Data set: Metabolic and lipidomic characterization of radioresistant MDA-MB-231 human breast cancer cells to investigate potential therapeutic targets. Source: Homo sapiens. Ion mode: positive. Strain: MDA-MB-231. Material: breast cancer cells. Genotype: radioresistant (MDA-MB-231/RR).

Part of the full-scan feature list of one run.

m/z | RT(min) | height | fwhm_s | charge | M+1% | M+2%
797.1 | 0.85 | 2.8e4 | 4 | - | - | -
833.0 | 0.85 | 2.8e4 | 2 | - | - | -
796.1 | 0.85 | 2.5e4 | 1 | - | - | -
824.0 | 0.85 | 2.3e4 | 10 | - | - | -
623.9 | 0.85 | 2.2e4 | 3 | - | - | -
814.8 | 0.85 | 3.8e4 | 5 | - | - | -
816.5 | 0.85 | 3.4e4 | 2 | - | - | -
759.3 | 0.85 | 3.4e4 | 8 | - | - | -
591.9 | 0.85 | 2.8e4 | 4 | - | - | -
810.5 | 0.85 | 2.7e4 | 13 | - | - | -
834.4 | 0.85 | 2.6e4 | 3 | - | - | -
1036.7 | 0.85 | 2.6e4 | 2 | - | - | -
623.3 | 0.85 | 2.5e4 | 4 | - | - | -
733.1 | 0.85 | 2.3e4 | 2 | - | - | -
533.2 | 0.85 | 2.2e4 | 4 | - | - | -
843.3 | 0.85 | 2.0e4 | 5 | - | - | -
816.8 | 0.85 | 4.1e4 | 8 | - | - | -
790.0 | 0.85 | 3.1e4 | 12 | 1 | 69 | -
625.8 | 0.85 | 2.7e4 | 8 | - | - | -
921.4 | 0.85 | 2.4e4 | 1 | - | - | -
563.6 | 0.85 | 2.4e4 | 1 | - | - | -
590.6 | 0.85 | 2.4e4 | 2 | - | - | -
822.6 | 0.85 | 2.2e4 | 4 | - | - | -
986.0 | 0.85 | 2.1e4 | 1 | - | - | -
701.2 | 0.85 | 2.1e4 | 1 | - | - | -
620.8 | 0.85 | 2.0e4 | 2 | - | - | -
584.6 | 0.85 | 4.0e4 | 3 | - | - | -
782.8 | 0.85 | 3.6e4 | 2 | - | - | -
733.9 | 0.85 | 2.3e4 | 1 | - | - | -
809.3 | 0.85 | 2.1e4 | 4 | - | - | -
830.8 | 0.85 | 2.6e4 | 7 | 1 | 76 | -
671.3 | 0.85 | 2.2e4 | 3 | - | - | -
628.9 | 0.85 | 2.2e4 | 13 | - | - | -
824.5 | 0.85 | 2.1e4 | 10 | - | - | -
1039.2 | 0.85 | 2.0e4 | 3 | - | - | -
1037.0 | 0.86 | 3.1e4 | 0 | - | - | -
812.5 | 0.86 | 2.4e4 | 6 | - | - | -
768.4 | 0.86 | 2.4e4 | 4 | - | - | -
1044.0 | 0.86 | 2.3e4 | 1 | - | - | -
827.1 | 0.86 | 2.3e4 | 4 | - | - | -
685.3 | 0.86 | 2.2e4 | 4 | - | - | -
508.9 | 0.86 | 2.1e4 | 1 | - | - | -
632.6 | 0.86 | 2.0e4 | 4 | - | - | -
672.0 | 0.86 | 1.9e4 | 1 | - | - | -
796.2 | 0.86 | 2.4e4 | 7 | - | - | -
1037.2 | 0.86 | 2.4e4 | 3 | - | - | -
763.1 | 0.86 | 2.3e4 | 2 | - | - | -
813.6 | 0.86 | 2.1e4 | 6 | - | - | -
630.9 | 0.86 | 2.0e4 | 3 | - | - | -
685.7 | 0.86 | 1.9e4 | 4 | - | - | -
807.3 | 0.86 | 1.9e4 | 3 | - | - | -
1031.1 | 0.86 | 1.9e4 | 1 | - | - | -
809.6 | 0.86 | 2.8e4 | 9 | - | - | -
684.0 | 0.86 | 2.7e4 | 4 | - | - | -
719.2 | 0.86 | 2.5e4 | 1 | - | - | -
831.9 | 0.86 | 2.4e4 | 5 | - | - | -
762.9 | 0.86 | 2.2e4 | 3 | - | - | -
615.0 | 0.86 | 3.6e4 | 4 | - | - | -
627.0 | 0.86 | 3.5e4 | 9 | - | - | -
798.5 | 0.86 | 3.3e4 | 9 | - | - | -
624.1 | 0.86 | 2.7e4 | 8 | - | - | -
1034.9 | 0.86 | 2.6e4 | 5 | - | - | -
575.7 | 0.86 | 2.3e4 | 7 | - | - | -
746.5 | 0.86 | 3.3e4 | 6 | - | - | -
832.4 | 0.86 | 3.2e4 | 14 | - | - | -
811.5 | 0.86 | 2.8e4 | 4 | - | - | -
591.0 | 0.86 | 2.7e4 | 3 | - | - | -
626.6 | 0.86 | 2.6e4 | 4 | - | - | -
986.6 | 0.86 | 2.1e4 | 1 | - | - | -
823.2 | 0.86 | 2.1e4 | 1 | - | - | -
793.1 | 0.86 | 2.1e4 | 10 | - | - | -
819.7 | 0.87 | 4.1e4 | 3 | - | - | -
687.8 | 0.87 | 2.6e4 | 8 | - | - | -
703.8 | 0.87 | 2.5e4 | 2 | 1 | 52 | -
676.0 | 0.87 | 2.2e4 | 2 | - | - | -
632.9 | 0.87 | 2.1e4 | 6 | - | - | -
613.8 | 0.87 | 2.0e4 | 4 | - | - | -
809.7 | 0.87 | 2.4e4 | 2 | - | - | -
587.2 | 0.87 | 2.3e4 | 3 | - | - | -
794.7 | 0.87 | 2.0e4 | 2 | - | - | -
895.6 | 0.87 | 4.1e4 | 10 | - | - | -
719.8 | 0.87 | 2.5e4 | 7 | - | - | -
628.1 | 0.87 | 2.2e4 | 3 | - | - | -
522.7 | 0.87 | 2.2e4 | 2 | - | - | -
606.3 | 0.87 | 2.2e4 | 8 | - | - | -
1038.3 | 0.87 | 2.1e4 | 4 | - | - | -
575.5 | 0.87 | 2.1e4 | 2 | - | - | -
783.5 | 0.87 | 2.1e4 | 6 | - | - | -
772.9 | 0.87 | 2.0e4 | 4 | - | - | -
694.0 | 0.87 | 1.9e4 | 4 | - | - | -
624.4 | 0.87 | 2.4e4 | 5 | - | - | -
766.4 | 0.87 | 2.2e4 | 7 | - | - | -
744.5 | 0.87 | 2.2e4 | 5 | 1 | 66 | -
813.4 | 0.87 | 2.1e4 | 3 | - | - | -
504.6 | 0.87 | 2.0e4 | 6 | - | - | -
563.2 | 0.87 | 4.1e4 | 8 | - | - | -
625.0 | 0.87 | 3.2e4 | 10 | - | - | -
798.4 | 0.87 | 3.0e4 | 2 | - | - | -
822.8 | 0.87 | 2.6e4 | 19 | - | - | -
586.4 | 0.87 | 2.5e4 | 1 | - | - | -
